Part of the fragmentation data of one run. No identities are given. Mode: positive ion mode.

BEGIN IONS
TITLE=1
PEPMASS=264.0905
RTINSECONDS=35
86.098 100
132.102 81
200.128 28
133.107 8
182.118 6
87.100 5
228.124 5
84.084 4
131.059 4
128.109 4
201.129 3
87.034 3
246.136 3
69.070 3
132.057 3
192.036 3
234.951 2
137.053 2
126.058 2
210.042 2
98.977 2
88.042 2
170.079 2
130.049 2
84.044 2
114.055 2
150.077 2
130.085 2
183.031 2
183.122 2
200.082 2
262.104 2
116.987 2
152.069 2
END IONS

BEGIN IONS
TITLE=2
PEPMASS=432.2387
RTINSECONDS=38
319.153 100
337.165 56
224.080 47
258.096 23
301.145 17
206.069 17
320.154 12
207.056 12
189.045 10
188.060 9
84.084 9
259.100 8
302.132 7
130.086 7
338.164 6
182.081 6
176.060 6
86.098 6
242.089 6
142.054 6
129.104 6
165.054 5
END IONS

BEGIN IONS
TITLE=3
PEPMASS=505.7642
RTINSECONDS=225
120.081 100
373.208 27
86.098 18
267.150 18
277.117 14
215.139 14
258.145 9
227.104 9
185.165 9
199.106 8
166.085 7
249.124 7
129.103 7
147.114 7
187.144 7
276.155 7
474.256 7
136.077 6
243.133 6
374.213 6
295.144 6
121.085 5
159.091 5
197.129 5
130.086 5
231.113 5
171.114 4
268.155 4
229.154 4
213.160 4
199.180 3
263.139 3
201.124 3
110.073 3
103.055 3
326.174 3
END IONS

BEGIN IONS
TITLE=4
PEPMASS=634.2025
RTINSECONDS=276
536.234 100
537.239 29
554.246 11
538.239 8
520.271 7
462.204 4
518.228 4
502.254 4
339.135 4
603.275 4
555.247 4
534.222 3
337.117 3
521.272 3
484.253 3
522.246 3
120.082 3
371.162 3
480.216 2
199.177 2
86.095 2
136.074 2
369.146 2
478.197 2
338.132 2
503.268 2
500.214 2
539.234 2
631.349 2
185.129 2
159.092 2
337.256 2
201.121 2
631.277 2
463.219 2
227.172 2
END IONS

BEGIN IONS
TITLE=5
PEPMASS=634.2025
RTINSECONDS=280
536.236 100
537.240 33
339.133 12
337.119 11
603.278 10
554.244 10
462.204 9
371.158 9
520.272 8
338.127 7
478.192 7
538.233 7
86.100 6
555.248 6
534.221 5
120.082 5
340.139 5
518.226 5
166.085 5
148.004 5
233.165 5
369.147 5
604.281 4
535.230 4
502.268 4
136.076 3
480.207 3
479.195 3
313.121 3
494.222 3
632.334 3
556.250 3
522.246 3
175.119 2
372.169 2
540.232 2
END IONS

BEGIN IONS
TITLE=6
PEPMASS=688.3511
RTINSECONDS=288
159.092 100
201.124 54
302.113 16
285.086 12
229.120 12
503.282 12
258.145 11
616.369 11
160.096 10
346.142 10
247.076 10
86.098 9
170.060 9
147.114 9
328.187 9
202.126 7
130.066 7
257.161 7
566.285 6
565.781 6
388.256 6
530.226 6
129.104 6
132.083 5
415.201 5
574.253 5
459.227 5
574.297 5
661.293 5
275.172 5
303.119 5
219.080 4
187.087 4
239.148 4
130.086 4
203.121 4
END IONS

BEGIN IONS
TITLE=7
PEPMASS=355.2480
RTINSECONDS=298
355.246 100
107.087 15
105.071 11
157.100 9
145.102 9
213.164 8
161.133 8
159.117 8
81.072 7
187.148 6
131.087 5
133.099 5
120.082 5
173.134 5
199.145 5
254.202 5
239.133 5
249.136 4
353.221 4
119.088 4
340.251 4
183.118 4
287.142 4
END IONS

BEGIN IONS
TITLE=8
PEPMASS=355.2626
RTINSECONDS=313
355.261 100
159.118 58
143.085 49
145.102 49
157.101 41
185.133 37
161.133 36
199.147 34
235.148 33
213.165 31
183.116 28
171.117 27
121.101 26
133.101 25
245.156 25
209.133 24
147.117 22
225.164 21
131.086 21
197.132 20
353.247 19
95.086 19
297.184 19
271.169 17
173.133 17
335.236 17
337.252 16
253.160 16
107.086 16
285.183 16
109.102 15
193.126 15
169.100 14
119.087 14
254.201 13
227.143 13
END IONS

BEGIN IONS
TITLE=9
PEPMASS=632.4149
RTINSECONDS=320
632.412 100
355.264 61
447.242 30
465.250 23
373.273 20
356.266 13
483.261 13
536.234 13
159.117 11
448.245 10
429.236 9
437.277 9
432.194 9
607.316 8
161.135 8
337.252 7
466.263 6
431.277 6
445.225 6
482.250 6
463.234 5
353.245 5
427.217 5
135.117 5
411.224 5
173.130 5
410.267 5
589.306 5
392.290 4
95.089 4
446.783 4
481.251 4
606.297 4
367.176 4
418.259 4
446.282 4
END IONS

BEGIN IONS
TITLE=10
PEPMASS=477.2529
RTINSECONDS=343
449.257 100
431.247 36
450.263 24
413.238 11
467.269 8
432.254 8
451.262 4
135.082 4
147.117 3
414.242 3
215.180 3
465.250 3
474.359 3
175.150 3
95.087 3
121.102 3
395.227 3
133.101 3
161.134 3
475.338 2
187.150 2
135.116 2
199.151 2
227.179 2
411.233 2
433.260 2
109.102 2
466.255 2
185.132 2
468.265 2
213.163 2
105.072 2
396.230 2
449.138 2
END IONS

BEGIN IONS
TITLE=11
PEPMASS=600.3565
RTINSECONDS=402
577.341 100
578.346 32
595.351 32
596.355 15
579.347 8
575.317 7
559.328 7
593.338 5
576.295 3
576.328 3
565.306 3
597.359 3
560.320 3
547.308 2
575.247 2
596.298 2
566.314 2
577.803 2
531.328 2
557.280 2
580.353 2
598.352 2
END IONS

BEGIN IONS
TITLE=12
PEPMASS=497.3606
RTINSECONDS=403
497.361 100
495.307 40
495.345 21
123.117 8
95.087 7
439.364 6
189.166 5
149.134 5
END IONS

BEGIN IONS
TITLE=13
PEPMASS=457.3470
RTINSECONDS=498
457.350 100
165.089 21
162.024 6
END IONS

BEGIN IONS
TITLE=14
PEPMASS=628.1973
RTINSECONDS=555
355.071 100
299.063 61
223.063 50
285.009 45
356.070 40
225.043 28
359.028 23
371.101 22
357.069 19
300.062 12
286.011 12
429.088 12
281.051 11
167.056 11
360.027 11
297.083 10
224.064 10
266.999 10
372.100 9
373.091 7
301.064 7
73.048 7
430.088 6
341.020 6
91.058 5
303.017 5
149.046 5
287.009 5
361.025 5
226.041 3
431.083 3
358.072 3
267.998 3
227.034 3
374.078 3
446.118 3
END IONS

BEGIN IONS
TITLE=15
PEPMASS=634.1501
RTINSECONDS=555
634.149 100
357.067 20
358.072 18
356.072 18
361.023 16
225.044 14
299.061 13
302.062 12
359.070 12
300.064 11
224.062 10
287.011 10
301.059 9
223.063 8
355.070 7
227.042 6
285.007 6
374.103 6
286.010 6
226.954 5
432.082 5
226.059 5
631.404 5
END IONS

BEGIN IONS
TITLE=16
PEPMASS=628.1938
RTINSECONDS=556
355.070 100
223.064 59
299.061 54
285.009 45
356.070 38
359.029 24
225.042 22
300.063 21
371.099 20
357.067 18
167.055 15
360.030 12
301.059 12
281.049 12
429.089 11
224.067 9
286.008 9
373.097 8
297.084 7
287.008 7
372.096 7
91.058 6
267.001 6
361.022 6
303.015 5
341.021 5
268.984 5
374.089 4
282.049 4
355.002 4
149.046 3
73.050 3
226.038 3
226.064 3
268.003 3
445.118 3
END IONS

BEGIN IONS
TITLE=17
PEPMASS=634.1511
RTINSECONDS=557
634.149 100
358.068 32
357.062 25
356.071 18
225.061 18
287.003 15
631.435 11
299.062 10
301.058 10
300.063 10
END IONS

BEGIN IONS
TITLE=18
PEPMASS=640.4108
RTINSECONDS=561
640.414 100
87.047 28
617.410 13
617.905 7
END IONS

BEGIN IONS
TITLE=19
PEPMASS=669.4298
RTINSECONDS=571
669.432 100
87.046 16
646.430 8
203.132 4
END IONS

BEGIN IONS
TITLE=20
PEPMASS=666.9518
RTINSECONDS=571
87.046 100
646.931 41
646.432 38
417.242 36
END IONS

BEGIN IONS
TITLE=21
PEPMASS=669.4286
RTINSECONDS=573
669.428 100
87.046 13
646.422 9
184.890 6
359.206 5
END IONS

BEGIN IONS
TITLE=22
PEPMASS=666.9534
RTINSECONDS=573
87.046 100
646.935 33
226.952 32
200.122 30
END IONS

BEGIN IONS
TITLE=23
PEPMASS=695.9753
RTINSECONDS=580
87.045 100
203.128 49
117.091 39
284.815 28
467.309 24
END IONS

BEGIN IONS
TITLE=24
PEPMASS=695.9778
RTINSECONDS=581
87.046 100
203.129 31
675.956 30
675.445 24
99.083 21
157.124 21
END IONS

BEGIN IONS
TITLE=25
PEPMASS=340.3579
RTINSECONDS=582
340.356 100
88.077 26
338.342 6
80.949 5
END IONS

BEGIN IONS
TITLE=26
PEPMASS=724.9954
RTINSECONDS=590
87.046 100
203.128 40
117.089 26
200.123 25
175.132 21
704.471 18
679.466 16
END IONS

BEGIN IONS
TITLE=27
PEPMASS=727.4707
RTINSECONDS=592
727.475 100
725.833 34
725.496 22
87.046 15
725.153 14
203.130 7
704.471 6
724.819 6
438.288 5
475.294 4
END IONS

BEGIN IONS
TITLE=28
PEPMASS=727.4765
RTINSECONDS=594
727.472 100
725.831 33
725.488 26
87.044 15
724.805 7
725.142 6
725.084 5
447.296 4
704.477 4
704.983 3
END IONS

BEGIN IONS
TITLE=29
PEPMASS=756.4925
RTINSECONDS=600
756.495 100
87.045 28
733.501 5
203.130 2
END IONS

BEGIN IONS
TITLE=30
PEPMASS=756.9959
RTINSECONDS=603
756.999 100
87.045 12
734.008 7
200.124 5
END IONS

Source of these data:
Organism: Mus musculus
MS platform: maXis
Preparation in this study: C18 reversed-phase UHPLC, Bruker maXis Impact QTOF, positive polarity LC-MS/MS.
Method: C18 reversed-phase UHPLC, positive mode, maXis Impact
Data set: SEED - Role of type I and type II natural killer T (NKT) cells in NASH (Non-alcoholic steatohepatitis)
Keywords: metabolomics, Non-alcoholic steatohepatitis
